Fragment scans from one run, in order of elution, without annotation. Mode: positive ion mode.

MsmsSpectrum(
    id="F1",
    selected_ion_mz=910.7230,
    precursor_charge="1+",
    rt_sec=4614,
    ms2=[(608.6616,100),(892.9238,62),(850.8947,43),(659.3093,39),(609.6205,36),(704.3091,31),(772.3481,30),(630.3816,29),(531.6925,27),(875.3845,27),(620.4565,24),(665.8983,24),(773.6709,23),(581.5438,21),(423.2047,20),(784.8340,18),(878.7015,17),(901.8018,17),(283.1738,16),(700.9995,16),(863.9686,15),(678.2938,15),(260.1986,15),(650.7998,14),(635.6951,14),(456.4516,14),(882.7539,14),(874.4955,13),(665.0113,12),(854.2744,11),(660.7147,11),(439.4706,10),(672.8801,10),(513.5743,7),(852.5232,5)]
)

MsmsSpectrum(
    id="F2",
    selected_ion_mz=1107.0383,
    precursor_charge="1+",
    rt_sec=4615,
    ms2=[(833.9249,100),(805.7930,55),(861.8513,47),(1089.3593,6),(889.7473,5),(834.7427,3)]
)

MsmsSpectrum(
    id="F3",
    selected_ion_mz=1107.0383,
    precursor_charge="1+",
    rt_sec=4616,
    ms2=[(833.8362,100),(805.8955,59),(861.8755,35),(889.9337,9),(806.7385,3)]
)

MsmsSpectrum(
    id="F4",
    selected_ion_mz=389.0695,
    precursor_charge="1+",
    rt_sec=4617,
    ms2=[(371.1923,100),(372.2593,55),(370.4187,21),(277.2106,20),(343.2513,14),(279.2052,11),(352.3875,9),(297.2250,9),(361.4431,9),(173.1813,8),(201.1685,8),(373.1887,8),(259.0871,8),(333.2324,7),(123.1338,7),(329.1045,7),(345.2712,7),(261.2860,7),(360.7650,6),(353.9592,6),(278.1948,6),(174.1284,6),(303.0197,6),(331.3133,6),(187.1445,5),(148.9691,5),(347.4282,5),(228.0723,5),(353.1255,5),(255.1566,5),(305.0797,5),(233.0625,5),(275.2890,4),(269.0581,4),(357.2737,4),(99.1168,4)]
)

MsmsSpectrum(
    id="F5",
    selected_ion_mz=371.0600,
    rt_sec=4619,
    ms2=[(195.0382,100),(329.0108,14),(116.9693,13),(311.0002,10),(268.9527,8),(371.0584,8),(353.0477,5)]
)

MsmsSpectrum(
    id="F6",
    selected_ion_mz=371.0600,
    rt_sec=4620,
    ms2=[(328.9395,100),(259.1222,33),(355.0872,25),(353.0866,18),(194.9800,17),(129.0018,15),(311.0327,10),(146.9918,10),(294.9503,9),(241.1008,8),(236.9849,3)]
)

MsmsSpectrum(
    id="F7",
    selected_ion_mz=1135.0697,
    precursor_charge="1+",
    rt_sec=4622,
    ms2=[(861.8539,100),(833.7947,80),(889.8811,35),(1117.3420,4),(917.9459,3)]
)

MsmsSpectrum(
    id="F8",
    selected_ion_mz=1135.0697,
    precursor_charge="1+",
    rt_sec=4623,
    ms2=[(861.8181,100),(833.8079,98),(889.8711,27),(917.9069,3)]
)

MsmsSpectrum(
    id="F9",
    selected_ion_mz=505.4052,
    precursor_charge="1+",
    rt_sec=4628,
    ms2=[(488.3422,100),(487.3962,79),(253.2094,19),(227.2133,16),(478.4089,15),(470.2346,11),(123.0221,11),(469.3683,10),(211.1180,10),(459.6972,9),(423.4265,9),(291.1861,8),(463.3857,8),(407.1698,8),(281.2961,8),(347.3034,8),(448.1562,8),(445.3058,7),(472.5503,7),(419.3209,6),(132.9316,6),(460.4305,6),(191.1707,6),(455.4819,6),(213.0811,6),(407.9798,6),(462.4503,6),(385.2726,6),(313.3559,5),(451.1973,5),(353.2513,5),(237.2538,5),(293.1525,4),(269.2229,4),(175.1343,4),(197.1411,4)]
)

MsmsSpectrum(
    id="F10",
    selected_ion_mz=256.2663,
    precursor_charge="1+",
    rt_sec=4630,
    ms2=[(238.2218,100),(195.9924,78),(239.1418,51),(179.9857,31),(214.0739,30),(228.1682,29),(210.1489,18),(142.1832,17),(224.2137,15),(200.2329,14),(220.2138,12),(102.0630,11),(183.0475,10),(127.9576,9),(144.0215,8),(182.2193,7),(222.1245,7),(206.2087,6),(193.0357,5),(187.0739,5),(240.0863,4),(136.1472,4),(192.0687,4),(179.0315,4),(111.1041,4),(172.1133,3),(161.0487,3),(137.0511,3),(168.1086,3)]
)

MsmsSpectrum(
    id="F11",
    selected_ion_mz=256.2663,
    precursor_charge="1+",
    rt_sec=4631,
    ms2=[(238.2808,100),(239.1229,44),(196.2339,34),(180.0105,30),(220.2091,12),(157.8961,11),(224.2781,11),(116.1409,11),(214.1467,8),(221.1355,8),(181.1928,8),(150.1619,7),(212.2405,7),(154.1212,6),(107.1337,6),(178.1201,5),(197.0729,5),(97.1345,5),(152.0752,4),(113.1142,4),(57.9986,4),(213.0754,4),(185.1310,4),(123.0650,3),(210.1647,3),(139.1466,3),(199.0089,3)]
)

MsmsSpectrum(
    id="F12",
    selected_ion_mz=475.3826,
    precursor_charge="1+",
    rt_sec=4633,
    ms2=[(457.3628,100),(458.4207,92),(141.1172,88),(303.1070,79),(317.1500,60),(155.1402,37),(425.4633,36),(307.2280,33),(419.0579,31),(321.2654,27),(289.2904,26),(191.2021,20),(439.3879,19),(237.1940,16),(221.1848,16),(327.7795,15),(431.4090,12),(363.3096,12),(149.0530,11),(343.2931,11),(223.0265,10),(271.0350,9),(283.2565,9),(429.4851,9),(239.1099,8),(440.1658,8),(211.0978,8),(329.0658,7),(441.1267,7),(165.0188,7),(208.9418,7),(387.2350,7),(207.0351,7),(448.4162,7),(275.0920,6),(459.4993,6)]
)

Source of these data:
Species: Mus musculus
Mass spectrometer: LTQ Orbitrap Velos
Preparation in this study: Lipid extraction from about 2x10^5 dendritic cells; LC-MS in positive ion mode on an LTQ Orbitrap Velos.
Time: 4 h
Method: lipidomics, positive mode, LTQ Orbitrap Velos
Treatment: West Nile virus wild type (WNV-NY)
Material: dendritic cells
Study: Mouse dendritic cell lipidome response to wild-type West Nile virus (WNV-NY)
